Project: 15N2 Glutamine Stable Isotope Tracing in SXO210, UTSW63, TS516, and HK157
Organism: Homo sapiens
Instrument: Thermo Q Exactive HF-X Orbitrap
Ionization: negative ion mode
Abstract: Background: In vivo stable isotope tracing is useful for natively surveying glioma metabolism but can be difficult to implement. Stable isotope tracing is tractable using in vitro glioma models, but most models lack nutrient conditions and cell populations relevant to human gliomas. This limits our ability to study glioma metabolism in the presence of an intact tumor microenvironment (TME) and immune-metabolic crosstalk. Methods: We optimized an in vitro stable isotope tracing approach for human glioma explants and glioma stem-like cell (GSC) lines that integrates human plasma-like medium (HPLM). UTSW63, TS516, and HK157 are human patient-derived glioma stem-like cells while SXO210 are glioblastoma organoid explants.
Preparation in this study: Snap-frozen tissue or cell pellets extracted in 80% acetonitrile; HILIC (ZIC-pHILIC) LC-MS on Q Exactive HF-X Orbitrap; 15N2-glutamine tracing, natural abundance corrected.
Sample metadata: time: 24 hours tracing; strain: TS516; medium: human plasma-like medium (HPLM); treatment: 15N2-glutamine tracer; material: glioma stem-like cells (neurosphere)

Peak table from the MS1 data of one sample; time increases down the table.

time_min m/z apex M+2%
6.14 307.067 8.0e4 -
6.14 151.026 5.8e4 -
6.14 260.057 5.7e4 -
6.14 269.004 4.2e4 -
6.14 329.017 4.1e4 -
6.14 405.044 4.0e4 -
6.14 133.015 3.4e4 -
6.16 217.012 2.6e5 -
6.16 174.002 2.5e5 -
6.16 129.017 2.2e5 -
6.16 290.986 1.3e5 -
6.16 247.013 1.2e5 -
6.16 226.994 1.1e5 -
6.16 315.096 1.1e5 -
6.16 292.965 8.3e4 -
6.16 277.024 7.5e4 -
6.16 241.030 7.3e4 -
6.16 231.036 6.8e4 -
6.16 335.033 6.7e4 -
6.16 336.971 5.9e4 -
6.16 119.031 5.3e4 -
6.16 308.939 4.6e4 -
6.16 357.015 4.6e4 -
6.16 313.039 4.4e4 -
6.16 388.963 4.4e4 -
6.16 306.960 4.1e4 -
6.16 206.967 4.1e4 -
6.16 257.004 4.0e4 -
6.18 87.009 4.2e5 -
6.18 115.021 2.3e5 -
6.18 140.985 1.7e5 -
6.18 233.021 1.3e5 -
6.18 320.997 1.2e5 -
6.18 253.030 1.1e5 -
6.18 171.015 1.0e5 -
6.18 193.009 9.8e4 -
6.18 146.983 9.0e4 -
6.18 192.998 8.8e4 -
6.18 189.057 7.6e4 -
6.18 270.975 7.5e4 -
6.18 288.986 6.9e4 -
6.18 374.968 6.0e4 -
6.18 114.024 5.5e4 -
6.18 293.023 5.0e4 -
6.18 261.046 4.5e4 -
6.18 300.892 4.3e4 -
6.18 269.087 3.9e4 -
6.18 188.999 3.9e4 -
6.18 248.995 3.8e4 -
6.18 300.112 3.8e4 -
6.20 148.043 6.7e5 -
6.20 230.047 1.6e5 -
6.20 211.020 1.2e5 -
6.20 157.011 1.0e5 -
6.20 133.031 6.6e4 -
6.20 390.942 6.5e4 -
6.20 173.007 5.6e4 -
6.20 189.976 5.3e4 -
6.20 138.031 5.0e4 -
6.20 159.031 4.9e4 -
6.20 434.948 4.6e4 -
6.20 132.923 4.6e4 -
6.20 129.030 3.6e4 -
6.20 190.016 3.4e4 -
6.22 143.071 1.3e5 -
6.22 372.989 6.4e4 -
6.22 246.021 4.0e4 -
6.26 564.931 4.3e4 -
6.28 141.014 8.6e4 -
6.28 122.022 6.5e4 -
6.28 368.976 5.9e4 -
6.28 137.996 3.9e4 -
6.30 141.048 1.8e5 -
6.30 328.984 1.7e5 -
6.30 498.901 6.3e4 -
6.30 146.046 4.7e4 -
6.30 168.994 4.1e4 -
6.32 201.025 6.4e5 3
6.32 426.961 1.3e5 -
6.32 400.924 1.0e5 -
6.32 482.870 4.6e4 -
6.32 236.861 3.7e4 -
6.33 344.958 2.7e5 -
6.33 158.989 2.2e5 -
6.33 360.989 1.4e5 -
6.33 238.994 1.0e5 -
6.33 410.987 9.2e4 -
6.33 482.927 8.3e4 -
6.33 165.019 6.4e4 -
6.33 376.963 5.9e4 -
6.33 580.904 5.3e4 -
6.33 365.031 4.4e4 -
6.33 374.920 3.7e4 -
6.35 72.993 5.3e5 -
6.35 262.955 4.5e5 -
6.35 246.981 3.0e5 -
6.35 360.932 2.0e5 -
6.35 442.935 1.3e5 -
6.35 307.112 1.3e5 -
6.35 299.006 1.1e5 -
